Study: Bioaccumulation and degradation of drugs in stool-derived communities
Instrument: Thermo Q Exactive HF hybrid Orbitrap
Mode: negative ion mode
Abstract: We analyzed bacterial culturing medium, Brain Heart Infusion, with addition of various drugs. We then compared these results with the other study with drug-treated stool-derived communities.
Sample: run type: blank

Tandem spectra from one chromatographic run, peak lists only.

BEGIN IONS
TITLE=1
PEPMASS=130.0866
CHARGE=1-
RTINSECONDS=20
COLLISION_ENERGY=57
75.070 22
99.925 102
116.928 38
130.087 999
END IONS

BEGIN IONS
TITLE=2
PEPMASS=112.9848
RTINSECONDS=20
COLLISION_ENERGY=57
68.995 999
112.985 43
END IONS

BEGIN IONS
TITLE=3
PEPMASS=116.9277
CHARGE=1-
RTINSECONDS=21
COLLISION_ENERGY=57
99.925 769
100.925 26
116.928 999
END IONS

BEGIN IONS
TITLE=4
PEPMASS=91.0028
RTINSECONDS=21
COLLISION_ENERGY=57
54.228 999
60.249 935
65.099 969
67.512 995
83.713 908
END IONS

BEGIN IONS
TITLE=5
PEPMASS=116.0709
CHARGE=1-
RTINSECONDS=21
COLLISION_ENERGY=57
71.485 58
99.925 999
110.441 55
116.071 828
END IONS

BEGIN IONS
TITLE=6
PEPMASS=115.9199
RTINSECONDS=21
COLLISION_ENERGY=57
84.020 60
99.925 639
115.920 999
END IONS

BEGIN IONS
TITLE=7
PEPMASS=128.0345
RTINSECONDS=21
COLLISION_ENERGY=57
54.274 117
56.411 101
70.590 93
72.257 94
128.035 999
END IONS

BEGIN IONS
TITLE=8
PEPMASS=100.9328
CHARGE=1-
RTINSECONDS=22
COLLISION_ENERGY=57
62.917 797
72.980 669
82.067 724
84.012 737
100.933 999
END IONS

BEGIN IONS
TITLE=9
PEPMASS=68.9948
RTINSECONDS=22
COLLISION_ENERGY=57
56.911 54
57.202 48
64.041 53
68.995 999
END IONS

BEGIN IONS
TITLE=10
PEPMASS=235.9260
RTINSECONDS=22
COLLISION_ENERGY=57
50.761 440
56.075 495
73.845 553
102.948 999
103.919 927
115.365 486
END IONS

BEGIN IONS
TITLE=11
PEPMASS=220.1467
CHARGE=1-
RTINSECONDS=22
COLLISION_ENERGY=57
81.953 58
120.955 74
148.053 146
160.890 57
185.231 59
205.123 227
220.147 999
END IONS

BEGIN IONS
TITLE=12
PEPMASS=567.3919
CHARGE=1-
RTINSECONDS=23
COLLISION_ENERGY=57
85.052 693
99.952 621
222.153 665
360.865 683
382.215 999
END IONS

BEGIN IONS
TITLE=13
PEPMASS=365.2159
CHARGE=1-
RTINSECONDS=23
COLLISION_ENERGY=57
75.379 91
75.823 109
76.680 105
81.122 95
118.472 117
148.052 907
180.042 999
203.465 106
365.215 244
END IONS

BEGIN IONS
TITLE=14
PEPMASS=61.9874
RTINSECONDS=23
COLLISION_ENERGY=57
52.121 15
59.358 15
61.987 999
END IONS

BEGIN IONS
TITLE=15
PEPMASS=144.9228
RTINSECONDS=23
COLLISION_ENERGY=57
84.026 395
86.008 397
115.920 999
117.952 435
END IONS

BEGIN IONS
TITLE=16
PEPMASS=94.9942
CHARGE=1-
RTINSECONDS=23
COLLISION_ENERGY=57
50.957 323
51.624 293
52.377 357
76.587 316
94.994 999
END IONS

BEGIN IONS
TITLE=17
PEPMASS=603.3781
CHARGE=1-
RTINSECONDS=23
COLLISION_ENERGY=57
101.881 972
105.032 887
119.066 947
267.047 995
335.400 999
END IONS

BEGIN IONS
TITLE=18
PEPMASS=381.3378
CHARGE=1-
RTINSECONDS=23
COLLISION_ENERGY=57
63.962 999
233.158 694
END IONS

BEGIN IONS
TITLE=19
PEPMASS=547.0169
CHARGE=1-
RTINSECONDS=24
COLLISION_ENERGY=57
62.962 888
95.122 853
107.179 953
118.476 999
137.609 854
244.263 922
END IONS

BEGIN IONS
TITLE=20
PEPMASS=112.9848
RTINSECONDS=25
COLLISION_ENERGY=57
68.995 999
112.985 43
END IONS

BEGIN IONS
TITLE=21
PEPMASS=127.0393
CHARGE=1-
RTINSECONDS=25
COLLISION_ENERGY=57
51.935 61
58.918 58
76.979 66
83.049 999
END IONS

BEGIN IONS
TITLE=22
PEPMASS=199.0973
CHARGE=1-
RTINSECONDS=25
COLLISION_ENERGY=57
57.034 63
60.938 24
73.028 80
77.079 30
84.880 28
93.970 27
111.081 43
119.911 27
127.039 28
135.005 40
137.096 37
155.107 999
178.991 28
199.098 171
END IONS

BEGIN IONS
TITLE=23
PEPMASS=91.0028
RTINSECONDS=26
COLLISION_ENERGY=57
59.234 820
62.399 781
79.409 999
END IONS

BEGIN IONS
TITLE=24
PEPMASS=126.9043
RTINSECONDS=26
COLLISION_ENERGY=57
83.049 9
120.010 8
121.102 10
126.904 999
END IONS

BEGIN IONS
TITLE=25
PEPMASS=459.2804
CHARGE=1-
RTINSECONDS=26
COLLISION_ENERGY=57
162.927 238
205.032 249
245.165 412
375.236 243
459.279 999
END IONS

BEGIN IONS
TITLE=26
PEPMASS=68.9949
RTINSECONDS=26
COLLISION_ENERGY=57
52.632 32
68.995 999
END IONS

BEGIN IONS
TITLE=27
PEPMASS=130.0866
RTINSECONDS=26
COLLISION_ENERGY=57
54.425 119
55.256 115
75.893 128
123.494 130
130.087 999
END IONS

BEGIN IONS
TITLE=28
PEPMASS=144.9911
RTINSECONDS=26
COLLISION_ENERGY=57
73.367 500
73.449 539
100.953 736
115.920 999
134.891 534
END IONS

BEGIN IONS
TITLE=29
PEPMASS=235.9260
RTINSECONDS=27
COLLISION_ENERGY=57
65.325 948
84.858 980
111.206 815
167.872 902
195.090 927
202.631 999
END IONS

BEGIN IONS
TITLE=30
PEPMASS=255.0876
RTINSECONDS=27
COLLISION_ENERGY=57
66.009 753
87.008 999
197.777 633
255.086 614
END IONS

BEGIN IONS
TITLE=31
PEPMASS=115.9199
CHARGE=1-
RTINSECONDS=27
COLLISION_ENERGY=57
53.931 94
99.925 840
115.920 999
END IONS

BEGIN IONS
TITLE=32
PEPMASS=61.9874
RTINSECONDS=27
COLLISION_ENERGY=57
61.987 999
END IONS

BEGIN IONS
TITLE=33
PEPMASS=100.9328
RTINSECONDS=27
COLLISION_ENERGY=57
59.154 475
64.258 474
73.355 495
81.304 557
87.305 477
100.932 999
END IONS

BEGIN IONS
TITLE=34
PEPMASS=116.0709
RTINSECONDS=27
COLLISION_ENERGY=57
99.925 999
101.889 104
116.071 651
END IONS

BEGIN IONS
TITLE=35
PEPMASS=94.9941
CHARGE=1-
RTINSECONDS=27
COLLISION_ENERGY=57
51.064 100
76.969 182
94.994 999
END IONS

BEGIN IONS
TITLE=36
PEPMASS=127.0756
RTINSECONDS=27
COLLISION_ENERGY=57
83.049 999
END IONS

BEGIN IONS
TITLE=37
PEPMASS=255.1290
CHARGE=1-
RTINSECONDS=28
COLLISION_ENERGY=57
57.975 213
66.009 508
99.997 87
111.030 108
143.003 375
255.128 999
END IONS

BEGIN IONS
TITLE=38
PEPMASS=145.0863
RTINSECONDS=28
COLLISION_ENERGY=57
59.013 999
86.962 463
99.081 563
100.025 518
143.154 453
END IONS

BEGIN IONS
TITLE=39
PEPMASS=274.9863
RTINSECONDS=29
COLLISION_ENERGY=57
66.819 223
77.210 282
144.687 254
178.646 301
184.991 359
187.006 999
END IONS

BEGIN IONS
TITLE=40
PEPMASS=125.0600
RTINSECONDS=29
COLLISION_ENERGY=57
56.437 648
63.540 743
64.009 709
64.830 702
68.850 826
72.767 680
74.859 738
75.679 645
87.335 999
115.386 757
122.225 798
END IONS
